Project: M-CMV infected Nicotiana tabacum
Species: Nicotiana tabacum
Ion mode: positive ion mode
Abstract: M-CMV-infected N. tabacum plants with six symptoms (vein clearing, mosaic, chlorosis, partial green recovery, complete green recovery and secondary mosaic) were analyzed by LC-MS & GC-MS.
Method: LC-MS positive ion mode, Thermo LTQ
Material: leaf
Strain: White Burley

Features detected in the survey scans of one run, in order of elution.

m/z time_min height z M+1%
347.2 3.50 1.8e4 - -
407.5 3.50 1.6e4 - -
278.5 3.52 5.4e4 - -
260.3 3.52 4.5e4 - -
128.1 3.52 2.2e4 - -
261.3 3.52 1.8e4 - -
207.2 3.52 1.8e4 - -
326.1 3.52 7.5e4 1 26
173.1 3.52 6.3e4 - -
331.3 3.52 3.4e4 - -
295.2 3.52 2.9e4 - -
104.0 3.52 2.7e4 - -
519.3 3.52 2.7e4 - -
514.2 3.52 1.8e4 1 53
306.2 3.53 3.4e4 - -
527.7 3.53 1.9e4 - -
442.3 3.53 1.7e4 - -
231.1 3.53 1.6e4 - -
350.2 3.54 2.7e4 - -
536.1 3.54 1.9e4 - -
444.3 3.54 1.8e4 - -
107.0 3.54 1.7e4 - -
105.2 3.55 5.1e4 - -
470.3 3.55 2.8e4 - -
335.4 3.55 4.6e4 - -
86.3 3.55 2.8e4 - -
851.7 3.55 2.1e4 - -
394.4 3.55 1.8e4 - -
395.4 3.55 1.8e4 - -
463.3 3.55 1.8e4 - -
469.2 3.55 1.7e4 - -
667.7 3.56 3.1e4 - -
290.1 3.56 2.0e4 - -
562.8 3.56 1.9e4 - -
776.4 3.56 1.8e4 - -
451.3 3.56 1.6e4 - -
674.7 3.56 1.6e4 - -
453.4 3.56 1.6e4 - -
373.4 3.56 1.5e4 - -
161.1 3.57 4.3e4 - -
518.2 3.57 3.7e4 - -
468.2 3.57 1.5e4 - -
178.1 3.57 7.7e4 - -
294.1 3.57 3.1e4 - -
355.3 3.57 2.0e4 - -
146.1 3.57 2.0e4 - -
568.2 3.57 1.9e4 - -
479.5 3.57 1.8e4 - -
166.2 3.58 5.0e4 - -
344.4 3.58 4.9e4 - -
447.2 3.58 4.7e4 - -
449.1 3.58 3.9e4 - -
299.1 3.58 3.2e4 - -
406.2 3.58 2.8e4 - -
313.3 3.58 2.7e4 - -
614.4 3.58 2.6e4 - -
341.2 3.58 2.1e4 - -
346.2 3.58 1.9e4 - -
234.9 3.59 4.1e4 - -
405.2 3.59 3.6e4 - -
358.3 3.59 3.6e4 - -
343.5 3.59 3.3e4 - -
563.4 3.59 3.0e4 - -
345.4 3.59 2.8e4 - -
450.9 3.59 2.5e4 - -
221.0 3.59 2.5e4 - -
417.3 3.59 2.1e4 - -
467.4 3.59 2.0e4 - -
337.5 3.59 2.0e4 - -
550.7 3.59 1.7e4 - -
606.2 3.59 1.7e4 - -
612.0 3.59 8.4e4 1 46
596.2 3.59 6.9e4 1 56
598.2 3.59 5.9e4 - -
580.3 3.59 4.1e4 - -
269.2 3.59 3.7e4 - -
554.4 3.59 3.7e4 - -
407.1 3.59 3.5e4 - -
617.3 3.59 3.5e4 1 51
240.1 3.59 3.2e4 - -
342.5 3.59 3.0e4 - -
520.1 3.59 2.9e4 - -
630.6 3.59 2.8e4 - -
819.5 3.59 2.6e4 - -
529.5 3.59 2.5e4 - -
254.2 3.59 2.5e4 - -
496.7 3.59 2.5e4 - -
702.8 3.59 2.2e4 - -
584.0 3.59 2.2e4 - -
582.3 3.59 2.1e4 - -
501.5 3.59 1.9e4 - -
489.2 3.59 1.9e4 - -
359.4 3.59 1.9e4 - -
548.7 3.59 1.7e4 - -
634.7 3.59 1.7e4 - -
232.2 3.59 1.7e4 - -
595.1 3.60 7.7e4 - -
316.2 3.60 6.0e4 - -
446.1 3.60 5.8e4 - -
448.3 3.60 5.2e4 - -
599.0 3.60 3.8e4 - -
397.3 3.60 3.7e4 - -
165.1 3.60 3.7e4 - -
578.4 3.60 3.5e4 - -
450.0 3.60 3.5e4 - -
517.0 3.60 3.4e4 - -
482.2 3.60 2.8e4 - -
365.3 3.60 2.7e4 - -
317.2 3.60 2.3e4 - -
564.1 3.60 2.3e4 - -
348.3 3.60 2.2e4 - -
565.2 3.60 2.1e4 - -
412.6 3.60 2.1e4 - -
414.5 3.60 1.9e4 - -
716.8 3.60 1.8e4 - -
483.4 3.60 1.8e4 - -
430.9 3.60 1.7e4 - -
432.0 3.60 1.7e4 - -
891.4 3.60 1.6e4 - -
418.8 3.60 1.6e4 - -
594.1 3.61 5.9e4 - -
315.3 3.61 5.5e4 1 24
381.3 3.61 3.9e4 - -
216.2 3.61 3.4e4 - -
331.3 3.61 3.2e4 - -
429.2 3.61 3.1e4 - -
413.3 3.61 3.0e4 - -
330.3 3.61 2.9e4 - -
362.5 3.61 2.9e4 - -
228.1 3.61 2.8e4 - -
227.2 3.61 2.4e4 - -
456.9 3.61 2.1e4 - -
879.9 3.61 1.6e4 - -
445.2 3.61 5.0e4 - -
620.3 3.61 3.0e4 1 38
233.1 3.61 2.7e4 - -
600.2 3.61 2.6e4 - -
615.0 3.61 2.5e4 - -
461.4 3.61 2.2e4 - -
572.0 3.61 2.2e4 - -
593.3 3.61 2.0e4 - -
662.0 3.61 2.0e4 - -
409.3 3.61 2.0e4 - -
613.7 3.61 1.9e4 - -
567.8 3.61 1.7e4 - -
592.4 3.61 1.7e4 - -
632.5 3.61 1.5e4 - -
609.4 3.62 3.2e4 - -
140.1 3.62 2.6e4 - -
616.2 3.62 2.4e4 - -
500.1 3.62 1.8e4 - -
388.4 3.62 1.7e4 - -
314.2 3.62 1.7e4 - -
134.1 3.63 6.7e4 - -
357.4 3.63 3.6e4 - -
380.3 3.63 3.4e4 - -
329.5 3.63 2.7e4 - -
297.0 3.63 2.5e4 - -
302.2 3.63 2.4e4 - -
312.1 3.63 2.2e4 - -
848.4 3.63 1.9e4 - -
466.5 3.63 1.9e4 - -
148.1 3.63 1.8e4 - -
403.5 3.63 1.8e4 - -
266.3 3.63 5.1e4 1 29
700.3 3.63 4.5e4 1 46
722.4 3.63 2.6e4 1 32
355.2 3.63 2.2e4 - -
292.3 3.63 2.0e4 - -
303.3 3.63 1.9e4 - -
225.1 3.64 5.2e4 - -
981.8 3.64 1.7e4 1 96
477.6 3.65 1.9e4 - -
538.3 3.65 1.7e4 - -
535.4 3.65 1.8e4 - -
343.3 3.66 3.2e4 - -
327.3 3.66 3.0e4 - -
714.6 3.66 2.7e4 - -
344.3 3.66 1.9e4 - -
534.4 3.66 1.9e4 - -
257.2 3.66 1.7e4 - -
440.4 3.66 1.6e4 - -
750.1 3.67 2.4e4 - -
133.0 3.67 2.2e4 - -
525.5 3.67 1.9e4 - -
354.3 3.67 1.6e4 - -
246.1 3.67 1.6e4 - -
537.8 3.67 1.6e4 - -
536.3 3.67 2.3e4 - -
541.5 3.67 1.9e4 - -
260.2 3.67 1.8e4 - -
496.3 3.67 1.7e4 - -
487.3 3.67 1.7e4 - -
755.5 3.67 1.5e4 - -
174.2 3.68 6.6e4 1 19
485.5 3.68 5.3e4 1 34
480.3 3.68 3.3e4 - -
406.2 3.68 3.0e4 - -
86.3 3.68 2.7e4 - -
272.2 3.68 2.6e4 - -
411.4 3.68 2.6e4 - -
478.6 3.68 2.4e4 - -
208.2 3.68 1.9e4 - -
611.4 3.68 1.7e4 - -
410.3 3.68 1.6e4 - -
295.2 3.69 3.4e4 - -
148.0 3.69 2.2e4 - -
710.4 3.69 1.7e4 - -
383.4 3.69 1.6e4 - -
379.3 3.70 7.6e4 - -
294.3 3.70 6.1e4 - -
378.2 3.70 3.7e4 - -
823.4 3.70 3.3e4 1 64
230.1 3.70 2.9e4 - -
434.3 3.70 2.5e4 - -
325.3 3.70 2.3e4 - -
686.3 3.70 2.1e4 1 49
350.3 3.70 5.7e4 1 26
124.0 3.70 4.3e4 - -
364.4 3.70 4.2e4 - -
190.1 3.70 4.2e4 - -
162.1 3.70 3.2e4 - -
145.1 3.70 2.3e4 - -
241.2 3.70 2.1e4 - -
472.2 3.70 2.1e4 - -
248.2 3.70 1.9e4 - -
533.6 3.70 1.5e4 - -
306.4 3.71 8.0e4 1 30
236.1 3.71 6.0e4 - -
506.5 3.71 1.9e4 - -
470.3 3.72 3.0e4 - -
534.2 3.72 2.2e4 - -
320.2 3.72 2.0e4 - -
232.0 3.72 1.8e4 - -
460.5 3.72 1.7e4 - -
469.4 3.73 3.3e4 - -
268.1 3.73 1.7e4 - -
482.8 3.73 1.6e4 - -
468.4 3.73 3.1e4 - -
461.5 3.73 2.0e4 - -
273.3 3.73 1.9e4 - -
570.2 3.73 1.7e4 - -
360.3 3.74 2.4e4 - -
209.2 3.74 2.2e4 - -
455.4 3.74 2.1e4 - -
459.4 3.74 1.6e4 - -
388.2 3.75 5.3e4 - -
295.2 3.75 4.0e4 - -
286.3 3.75 2.7e4 - -
471.6 3.75 2.6e4 - -
389.4 3.75 2.3e4 - -
256.2 3.75 2.2e4 - -
903.5 3.75 1.9e4 - -
426.4 3.75 1.8e4 - -
386.3 3.75 1.7e4 - -
276.2 3.75 1.7e4 - -
821.7 3.75 1.6e4 - -
518.2 3.75 1.6e4 - -
285.2 3.76 7.9e4 - -
176.1 3.76 7.8e4 - -
401.2 3.76 3.7e4 - -
595.1 3.76 3.3e4 1 34
270.2 3.76 3.2e4 - -
242.1 3.76 1.9e4 - -
617.5 3.76 1.8e4 1 41
239.2 3.77 3.4e4 - -
350.4 3.77 2.8e4 - -
376.4 3.77 2.1e4 - -
790.3 3.77 1.8e4 - -
820.8 3.77 1.6e4 - -
839.3 3.78 4.2e4 1 66
759.8 3.78 2.7e4 - -
498.6 3.78 1.5e4 - -
521.6 3.78 5.5e4 - -
544.4 3.78 1.7e4 - -
545.3 3.78 1.5e4 - -
521.3 3.79 6.4e4 - -
362.3 3.79 2.1e4 - -
451.3 3.79 2.0e4 - -
791.7 3.79 1.7e4 1 81
790.0 3.80 3.7e4 - -
226.2 3.80 2.6e4 - -
558.5 3.80 1.8e4 - -
828.6 3.80 1.7e4 - -
303.4 3.80 2.2e4 - -
760.3 3.80 2.0e4 - -
559.5 3.80 1.9e4 - -
195.1 3.81 5.8e4 - -
190.1 3.81 4.8e4 - -
225.1 3.81 4.6e4 - -
493.4 3.81 3.8e4 1 37
463.5 3.81 1.9e4 - -
824.9 3.81 1.7e4 - -
321.3 3.82 7.2e4 - -
492.5 3.82 4.7e4 - -
493.6 3.82 3.2e4 1 44
423.5 3.82 2.3e4 - -
183.0 3.82 4.3e4 - -
430.5 3.82 2.4e4 - -
283.3 3.82 2.4e4 - -
408.4 3.82 1.7e4 - -
491.8 3.82 1.6e4 - -
166.2 3.83 6.8e4 - -
168.0 3.83 5.7e4 - -
149.1 3.83 5.3e4 - -
300.1 3.83 3.5e4 - -
312.8 3.83 2.4e4 - -
456.4 3.83 1.9e4 - -
371.1 3.84 2.5e4 - -
489.5 3.84 2.2e4 - -
570.0 3.84 2.0e4 - -
826.7 3.84 1.9e4 1 68
278.5 3.85 4.3e4 - -
383.4 3.85 3.3e4 - -
258.1 3.85 2.8e4 - -
345.3 3.85 2.8e4 - -
361.4 3.85 2.5e4 - -
382.4 3.85 2.4e4 - -
534.3 3.85 2.2e4 - -
536.2 3.85 2.0e4 - -
384.4 3.85 2.0e4 - -
637.4 3.85 1.9e4 - -
488.5 3.85 1.8e4 - -
490.5 3.85 1.7e4 - -
375.4 3.85 1.6e4 - -
538.5 3.85 1.6e4 - -
360.4 3.85 1.5e4 - -
377.2 3.86 6.0e4 - -
188.1 3.86 3.6e4 - -
319.2 3.86 3.2e4 - -
376.2 3.86 3.2e4 - -
213.1 3.86 2.2e4 - -
101.2 3.86 1.7e4 - -
259.2 3.87 3.4e4 - -
445.2 3.87 2.3e4 - -
387.9 3.87 5.1e4 - -
393.4 3.87 3.2e4 - -
467.6 3.87 3.1e4 - -
569.8 3.87 1.8e4 - -
457.4 3.87 1.7e4 - -
446.2 3.87 1.7e4 - -
218.1 3.88 4.6e4 - -
298.4 3.88 2.6e4 - -
160.2 3.88 2.4e4 - -
397.4 3.88 2.3e4 - -
375.1 3.88 2.2e4 - -
315.4 3.88 1.9e4 - -
554.4 3.88 1.8e4 1 50
312.2 3.88 1.6e4 - -
747.6 3.88 1.6e4 - -
788.6 3.88 1.5e4 - -
821.4 3.89 4.2e4 1 49
313.2 3.89 3.6e4 - -
282.2 3.89 3.3e4 - -
82.4 3.89 1.6e4 - -
295.5 3.90 3.7e4 - -
473.3 3.90 3.5e4 - -
472.4 3.90 2.2e4 - -
692.8 3.90 1.5e4 - -
460.1 3.91 2.5e4 - -
619.9 3.91 2.5e4 - -
501.2 3.91 2.2e4 - -
373.2 3.91 5.8e4 1 35
395.4 3.91 3.7e4 - -
684.5 3.91 2.2e4 - -
250.2 3.91 2.0e4 - -
470.2 3.91 1.9e4 - -
372.4 3.91 1.7e4 - -
171.2 3.92 8.3e4 - -
217.1 3.92 6.1e4 - -
390.3 3.92 3.0e4 - -
483.2 3.92 2.8e4 - -
193.2 3.92 2.7e4 - -
170.1 3.92 2.6e4 - -
468.2 3.92 2.0e4 - -
469.2 3.92 1.5e4 - -
389.4 3.93 5.7e4 - -
314.3 3.93 2.0e4 - -
519.2 3.93 1.8e4 - -
362.3 3.94 2.6e4 - -
611.7 3.94 2.6e4 - -
477.5 3.95 4.7e4 1 42
476.5 3.95 4.3e4 - -
351.2 3.95 2.0e4 - -
398.6 3.96 3.1e4 - -
332.4 3.96 3.0e4 - -
355.4 3.96 2.5e4 - -
333.3 3.96 2.3e4 - -
356.3 3.96 2.2e4 - -
549.3 3.96 1.9e4 - -
452.2 3.96 1.8e4 - -
474.8 3.96 1.6e4 - -
357.3 3.96 1.5e4 - -
295.3 3.97 4.1e4 - -
238.1 3.97 3.0e4 - -
839.5 3.97 2.5e4 - -
791.7 3.97 2.4e4 1 49
293.3 3.97 2.2e4 - -
294.5 3.97 2.1e4 - -
399.2 3.97 2.1e4 - -
